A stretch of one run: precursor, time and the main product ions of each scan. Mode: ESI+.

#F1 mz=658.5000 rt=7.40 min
576.495 / 100; 577.497 / 30; 598.483 / 12; 578.511 / 9; 519.258 / 6; 372.276 / 5; 599.482 / 5

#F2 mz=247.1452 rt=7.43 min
124.048 / 100; 148.053 / 18; 184.862 / 11; 165.079 / 10; 107.020 / 7; 104.950 / 5; 163.005 / 5; 162.967 / 5

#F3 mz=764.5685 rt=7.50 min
764.567 / 100; 685.438 / 99; 686.439 / 34; 588.533 / 31; 100.067 / 28; 589.535 / 17; 761.440 / 17; 102.084 / 14; 761.538 / 12; 687.452 / 11; 762.431 / 10; 590.521 / 9; 519.253 / 8; 186.963 / 7; 576.492 / 7; 762.529 / 6; 591.517 / 6; 708.451 / 6

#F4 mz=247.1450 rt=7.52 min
124.047 / 100; 148.054 / 22; 80.898 / 14; 184.859 / 14; 125.052 / 8; 166.981 / 6; 107.016 / 5

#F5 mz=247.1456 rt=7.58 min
124.048 / 100; 148.051 / 24; 165.084 / 13; 107.017 / 9; 104.949 / 9; 125.047 / 5; 166.978 / 4; 83.015 / 4

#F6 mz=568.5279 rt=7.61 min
550.519 / 100; 324.311 / 69; 306.299 / 57; 551.521 / 37; 307.304 / 24; 325.316 / 22; 244.205 / 21; 532.506 / 18; 310.292 / 13; 294.298 / 10; 282.262 / 9; 552.521 / 9; 566.620 / 7; 342.324 / 6; 226.192 / 5; 326.314 / 4; 322.294 / 4; 533.509 / 4

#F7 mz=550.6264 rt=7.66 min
550.627 / 100; 298.330 / 2; 184.860 / 2; 209.052 / 1; 123.006 / 1; 548.608 / 1; 547.356 / 1; 367.170 / 1; 308.270 / 1; 223.069 / 1; 321.227 / 1; 265.086 / 1; 165.020 / 1; 379.165 / 1; 223.104 / 1; 275.142 / 1; 309.147 / 1; 547.476 / 1

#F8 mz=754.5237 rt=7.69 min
590.511 / 100; 591.517 / 40; 654.425 / 10; 655.430 / 10; 104.949 / 8; 616.529 / 7; 751.555 / 7; 592.518 / 7; 612.495 / 6; 186.967 / 5; 562.552 / 5; 588.503 / 4

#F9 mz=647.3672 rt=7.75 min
647.367 / 100; 590.512 / 12; 591.516 / 5; 80.898 / 2; 588.541 / 2; 587.546 / 2; 645.527 / 2; 644.538 / 1; 123.001 / 1; 132.948 / 1; 197.051 / 1; 578.524 / 1; 589.511 / 1; 137.022 / 1; 323.206 / 1; 645.429 / 1; 337.086 / 1; 592.506 / 1

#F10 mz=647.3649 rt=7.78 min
647.365 / 100; 590.512 / 12; 591.519 / 4; 608.423 / 4; 80.899 / 1; 645.536 / 1; 609.420 / 1; 82.898 / 1; 578.514 / 1; 132.954 / 1; 123.002 / 1; 337.088 / 1; 645.469 / 1; 588.553 / 1; 645.509 / 1; 341.133 / 1; 193.051 / 1; 587.552 / 1

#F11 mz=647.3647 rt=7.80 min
647.365 / 100; 590.513 / 15; 591.515 / 12; 608.419 / 5; 80.899 / 3; 337.091 / 3; 588.496 / 3; 609.420 / 3; 592.512 / 3; 329.143 / 2; 644.549 / 1; 645.537 / 1; 562.505 / 1; 181.051 / 1; 132.947 / 1; 153.024 / 1; 587.541 / 1; 221.098 / 1

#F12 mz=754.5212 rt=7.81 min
590.510 / 100; 591.515 / 39; 685.438 / 13; 104.948 / 8; 186.965 / 8; 751.558 / 7; 592.513 / 6; 616.525 / 6; 588.498 / 6; 686.434 / 6; 612.494 / 5; 575.521 / 5; 752.532 / 4

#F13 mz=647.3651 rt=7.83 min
647.366 / 100; 608.420 / 18; 590.517 / 11; 591.519 / 5; 645.539 / 4; 609.434 / 4; 104.950 / 3; 80.900 / 2; 587.554 / 2; 588.504 / 2; 185.860 / 2; 520.261 / 2; 176.030 / 2; 610.429 / 2; 197.050 / 2; 337.097 / 2; 588.550 / 2; 644.528 / 2

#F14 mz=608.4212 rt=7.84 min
608.420 / 100; 123.000 / 5; 104.948 / 5; 282.260 / 5; 605.536 / 4; 209.054 / 4; 176.038 / 4; 605.424 / 4; 237.082 / 3; 175.005 / 3; 605.319 / 3; 80.897 / 3; 186.972 / 3; 268.979 / 3; 182.062 / 3; 193.059 / 3; 197.051 / 3; 527.406 / 3

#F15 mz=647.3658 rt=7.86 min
647.365 / 100; 608.419 / 36; 609.424 / 14; 590.511 / 11; 588.499 / 5; 645.557 / 4; 197.052 / 4; 337.095 / 3; 186.971 / 3; 123.005 / 3; 645.498 / 3; 309.115 / 3; 591.500 / 3; 266.875 / 3; 179.083 / 2; 589.489 / 2; 645.327 / 2; 80.899 / 2

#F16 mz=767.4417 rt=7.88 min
685.438 / 100; 686.443 / 49; 102.084 / 20; 687.445 / 11; 588.501 / 10; 604.519 / 10; 590.514 / 9; 605.532 / 7; 616.533 / 6; 765.432 / 5; 765.581 / 5; 519.252 / 4

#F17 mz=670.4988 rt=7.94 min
588.494 / 100; 580.466 / 74; 590.513 / 58; 354.263 / 56; 589.493 / 33; 581.471 / 30; 519.261 / 17; 591.515 / 17; 355.267 / 15; 587.543 / 13; 612.490 / 12; 582.476 / 8; 570.485 / 7; 311.271 / 6; 613.549 / 6; 592.524 / 6; 311.138 / 5; 185.870 / 5

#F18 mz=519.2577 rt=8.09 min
519.258 / 100; 132.951 / 3; 517.369 / 2; 104.950 / 2; 193.055 / 2; 186.965 / 2; 517.208 / 1; 431.265 / 1; 295.133 / 1; 303.139 / 1; 123.078 / 1; 215.040 / 1; 123.002 / 1; 431.349 / 1; 379.177 / 1; 146.972 / 1; 209.054 / 1; 184.858 / 1

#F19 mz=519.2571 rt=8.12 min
519.258 / 100; 132.949 / 6; 517.311 / 3; 186.965 / 2; 197.051 / 2; 517.481 / 2; 517.367 / 2; 104.951 / 2; 90.931 / 2; 265.083 / 2; 175.004 / 2; 517.273 / 1; 313.144 / 1; 349.182 / 1; 273.051 / 1; 196.963 / 1; 365.142 / 1; 444.376 / 1

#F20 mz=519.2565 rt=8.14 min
519.257 / 100; 517.375 / 5; 186.966 / 3; 268.978 / 3; 104.948 / 2; 517.464 / 2; 123.001 / 2; 180.043 / 2; 175.007 / 2; 307.099 / 1; 516.372 / 1; 277.121 / 1; 184.856 / 1; 137.020 / 1; 100.067 / 1; 516.440 / 1; 347.167 / 1; 293.110 / 1

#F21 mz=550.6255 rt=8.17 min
550.625 / 100; 534.519 / 8; 324.310 / 8; 228.208 / 5; 306.300 / 4; 535.520 / 4; 104.950 / 3; 184.861 / 3; 407.185 / 2; 132.951 / 2; 548.613 / 2; 123.079 / 2; 277.124 / 1; 309.130 / 1; 305.118 / 1; 295.135 / 1; 548.573 / 1; 536.541 / 1

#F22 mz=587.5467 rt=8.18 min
587.547 / 100; 585.447 / 21; 519.260 / 5; 329.137 / 4; 529.387 / 3; 104.948 / 3; 585.306 / 2; 181.052 / 2; 223.070 / 2; 132.950 / 2; 520.257 / 2; 209.055 / 2; 585.530 / 2; 529.453 / 2; 579.936 / 2; 196.965 / 2; 184.864 / 2; 268.980 / 2

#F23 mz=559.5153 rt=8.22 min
559.515 / 100; 519.263 / 5; 557.496 / 5; 557.440 / 5; 197.052 / 4; 557.303 / 3; 137.019 / 3; 104.949 / 3; 195.067 / 3; 181.051 / 3; 176.030 / 3; 146.963 / 3; 487.432 / 3; 186.967 / 3; 295.097 / 3; 249.091 / 2; 123.077 / 2; 173.047 / 2

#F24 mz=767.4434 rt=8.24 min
685.438 / 100; 686.441 / 47; 102.084 / 10; 687.444 / 9

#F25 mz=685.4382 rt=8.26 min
685.439 / 100

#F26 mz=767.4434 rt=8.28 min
685.439 / 100; 686.442 / 48; 687.445 / 12; 102.084 / 8

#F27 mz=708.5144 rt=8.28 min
607.392 / 100; 551.326 / 86; 663.456 / 78; 495.263 / 76; 664.454 / 43; 552.331 / 42; 608.393 / 42; 496.265 / 27; 553.331 / 13; 609.397 / 10; 439.202 / 10; 665.459 / 7; 708.518 / 5; 497.261 / 4

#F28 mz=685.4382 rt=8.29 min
685.438 / 100

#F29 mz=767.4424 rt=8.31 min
685.438 / 100; 686.442 / 45; 687.446 / 10; 102.084 / 8

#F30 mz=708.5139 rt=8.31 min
607.392 / 100; 551.326 / 100; 663.455 / 85; 495.263 / 62; 664.458 / 45; 608.394 / 45; 552.330 / 42; 496.262 / 25; 665.464 / 15; 439.193 / 14; 609.399 / 8; 553.332 / 7; 497.262 / 5

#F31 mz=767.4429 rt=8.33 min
685.438 / 100; 686.441 / 45; 687.445 / 11; 102.084 / 7

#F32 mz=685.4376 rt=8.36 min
685.438 / 100

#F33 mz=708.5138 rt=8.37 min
607.390 / 100; 551.328 / 96; 663.457 / 86; 495.262 / 72; 608.395 / 45; 664.456 / 37; 552.331 / 34; 496.264 / 19; 439.199 / 10; 665.467 / 9; 609.396 / 9; 553.333 / 8; 497.267 / 6

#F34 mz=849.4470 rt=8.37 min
685.437 / 100; 686.440 / 43; 687.445 / 14; 104.949 / 4

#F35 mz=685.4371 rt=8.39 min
685.437 / 100

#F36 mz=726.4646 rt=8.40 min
685.437 / 100; 686.440 / 49; 687.443 / 11

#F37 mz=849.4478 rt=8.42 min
685.438 / 100; 686.441 / 49; 687.445 / 13; 186.967 / 5

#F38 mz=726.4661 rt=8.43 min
685.438 / 100; 686.441 / 49; 687.445 / 11

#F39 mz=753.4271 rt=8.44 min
685.438 / 100; 686.441 / 49; 88.065 / 14; 687.444 / 11; 551.322 / 4

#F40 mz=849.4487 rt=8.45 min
685.437 / 100; 686.442 / 45; 687.446 / 11; 186.967 / 5; 104.948 / 4

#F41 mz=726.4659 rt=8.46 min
685.437 / 100; 686.441 / 50; 687.444 / 11

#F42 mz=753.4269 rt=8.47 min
685.438 / 100; 686.441 / 53; 88.064 / 13; 687.443 / 9; 607.391 / 5

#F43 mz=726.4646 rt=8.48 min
685.436 / 100; 686.440 / 48; 687.443 / 11

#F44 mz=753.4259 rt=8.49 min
685.437 / 100; 686.438 / 43; 88.065 / 16; 687.440 / 11

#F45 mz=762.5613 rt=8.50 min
685.437 / 100; 102.084 / 15; 100.067 / 12; 686.440 / 11; 663.455 / 4

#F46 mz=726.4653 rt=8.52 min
685.437 / 100; 686.441 / 49; 687.444 / 11

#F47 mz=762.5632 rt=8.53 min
685.438 / 100; 100.068 / 21; 102.084 / 18; 686.440 / 12; 607.391 / 5

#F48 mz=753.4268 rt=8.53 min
685.437 / 100; 686.439 / 53; 88.064 / 18; 687.446 / 11; 663.457 / 6

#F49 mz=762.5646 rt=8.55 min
685.440 / 100; 100.068 / 19; 102.084 / 16; 686.441 / 11; 607.388 / 5; 663.454 / 5

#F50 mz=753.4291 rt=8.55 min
685.439 / 100; 686.445 / 39; 88.065 / 18; 687.446 / 11

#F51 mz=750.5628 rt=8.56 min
685.436 / 100; 686.438 / 26; 88.066 / 23; 687.447 / 9; 551.325 / 6; 86.050 / 6; 607.387 / 4

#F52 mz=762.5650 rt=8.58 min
685.438 / 100; 100.069 / 30; 102.084 / 18; 686.447 / 16; 551.331 / 6; 607.395 / 6; 101.071 / 5; 663.455 / 4

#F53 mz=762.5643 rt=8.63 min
685.438 / 100; 100.068 / 43; 102.084 / 28; 686.436 / 12; 551.326 / 7; 663.450 / 6; 607.395 / 6

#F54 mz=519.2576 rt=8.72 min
519.257 / 100; 517.372 / 3; 460.339 / 3; 517.456 / 3; 176.033 / 3; 339.127 / 2; 517.308 / 2; 437.180 / 2; 175.003 / 2; 238.095 / 2; 104.948 / 2; 378.323 / 2; 193.057 / 2; 195.071 / 2; 407.192 / 2; 516.423 / 2; 377.144 / 2; 237.086 / 2

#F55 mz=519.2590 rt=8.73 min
519.258 / 100; 517.379 / 8; 517.274 / 3; 123.079 / 3; 267.097 / 2; 235.074 / 2; 349.201 / 2; 309.143 / 2; 461.345 / 2; 175.005 / 2; 517.473 / 2; 197.050 / 2; 221.089 / 2; 459.350 / 2; 195.072 / 2; 139.038 / 2; 179.073 / 2; 213.084 / 2

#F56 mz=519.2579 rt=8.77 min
519.258 / 100; 517.376 / 3; 255.095 / 3; 517.311 / 2; 446.388 / 2; 123.078 / 2; 186.964 / 2; 279.104 / 2; 517.460 / 2; 205.060 / 2; 196.968 / 2; 267.065 / 2; 181.055 / 2; 212.993 / 1

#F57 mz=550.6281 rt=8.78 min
550.628 / 100; 298.332 / 3; 104.949 / 2; 253.120 / 2; 193.053 / 2; 221.089 / 2; 239.069 / 2; 146.968 / 1; 547.392 / 1; 223.066 / 1; 351.195 / 1; 195.068 / 1; 181.057 / 1; 547.352 / 1; 179.072 / 1; 209.055 / 1; 137.018 / 1; 225.044 / 1

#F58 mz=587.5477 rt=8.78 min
587.548 / 100; 585.530 / 8; 565.912 / 6; 123.002 / 6; 519.259 / 6; 104.950 / 5; 184.860 / 4; 579.928 / 4; 277.158 / 3; 585.429 / 3; 371.133 / 3; 333.190 / 3; 580.928 / 3; 520.265 / 3; 571.345 / 2; 561.911 / 2; 337.146 / 2; 417.144 / 2

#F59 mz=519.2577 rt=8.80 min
519.257 / 100; 517.348 / 3; 517.280 / 3; 123.000 / 3; 104.949 / 2; 517.464 / 2; 517.414 / 2; 197.054 / 2; 315.175 / 2; 198.055 / 2; 337.134 / 2; 132.948 / 2; 459.299 / 2; 255.099 / 2; 343.215 / 2; 162.017 / 2; 333.153 / 2

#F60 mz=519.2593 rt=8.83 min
519.257 / 100; 517.374 / 8; 517.266 / 4; 517.314 / 4; 517.476 / 4; 132.953 / 3; 251.107 / 3; 463.262 / 3; 123.003 / 3; 311.131 / 3; 517.206 / 2; 253.120 / 2; 335.203 / 2; 173.050 / 2; 175.001 / 2; 321.189 / 2; 223.071 / 2; 172.950 / 2

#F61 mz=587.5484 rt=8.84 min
587.547 / 100; 585.530 / 13; 565.910 / 5; 579.928 / 4; 519.261 / 3; 353.179 / 3; 197.053 / 3; 563.913 / 3; 209.054 / 3; 561.929 / 3; 184.862 / 2; 547.901 / 2; 585.433 / 2; 175.004 / 2; 231.039 / 2; 203.002 / 2; 277.085 / 2; 181.055 / 2

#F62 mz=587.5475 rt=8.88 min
587.547 / 100; 585.525 / 9; 519.252 / 7; 186.966 / 4; 197.049 / 3; 565.912 / 3; 585.289 / 3; 132.948 / 3; 174.999 / 2; 226.091 / 2; 124.004 / 2; 209.053 / 2; 123.079 / 2; 137.024 / 2; 263.107 / 2; 281.117 / 2; 183.031 / 2; 311.131 / 2

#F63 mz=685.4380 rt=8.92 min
685.438 / 100

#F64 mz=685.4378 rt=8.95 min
685.437 / 100

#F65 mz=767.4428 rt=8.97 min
685.438 / 100; 686.440 / 45; 102.085 / 14; 687.441 / 9; 765.422 / 5

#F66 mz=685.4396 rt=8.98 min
685.439 / 100

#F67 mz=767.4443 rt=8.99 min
685.439 / 100; 686.444 / 54; 102.084 / 17; 687.444 / 11

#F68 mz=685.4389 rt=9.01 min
685.438 / 100; 519.257 / 1

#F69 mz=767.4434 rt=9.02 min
685.437 / 100; 686.440 / 43; 687.444 / 15; 102.084 / 12; 765.420 / 6; 123.004 / 4

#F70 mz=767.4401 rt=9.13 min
685.436 / 100; 686.440 / 72; 687.446 / 17; 519.259 / 15; 102.083 / 8; 615.577 / 6; 186.967 / 5; 765.411 / 5

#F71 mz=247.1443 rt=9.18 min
124.048 / 100; 148.051 / 25; 107.017 / 12; 184.860 / 9; 80.899 / 7; 104.948 / 4; 82.896 / 4

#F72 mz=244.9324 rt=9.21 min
124.048 / 100; 184.860 / 18; 165.082 / 17; 148.052 / 14; 80.898 / 11; 107.018 / 10; 104.950 / 9; 125.053 / 6; 162.011 / 6; 167.033 / 5; 166.090 / 5

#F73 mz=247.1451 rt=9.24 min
124.048 / 100; 148.053 / 21; 125.051 / 11; 165.081 / 10; 184.859 / 7

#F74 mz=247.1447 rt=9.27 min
124.048 / 100; 148.052 / 23; 165.081 / 11; 107.017 / 9; 80.899 / 6; 83.012 / 5; 125.051 / 5; 149.057 / 5; 104.951 / 5

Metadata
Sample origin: Xenorhabdus hominickii
MS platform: impact HD
Preparation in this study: Culture extracts by C18 SPE, resuspended in 80% methanol with amitriptyline standard; UltiMate 3000 UPLC, Kinetex C18 column (50x2.1 mm), Maxis Q-TOF, ESI positive, 5-100% acetonitrile gradient.
Run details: medium: DSMZ medium 1; strain: DSM 17903; setting: growth temperature 30 C; extract: water
Title: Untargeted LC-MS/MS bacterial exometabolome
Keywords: Natural products
Repository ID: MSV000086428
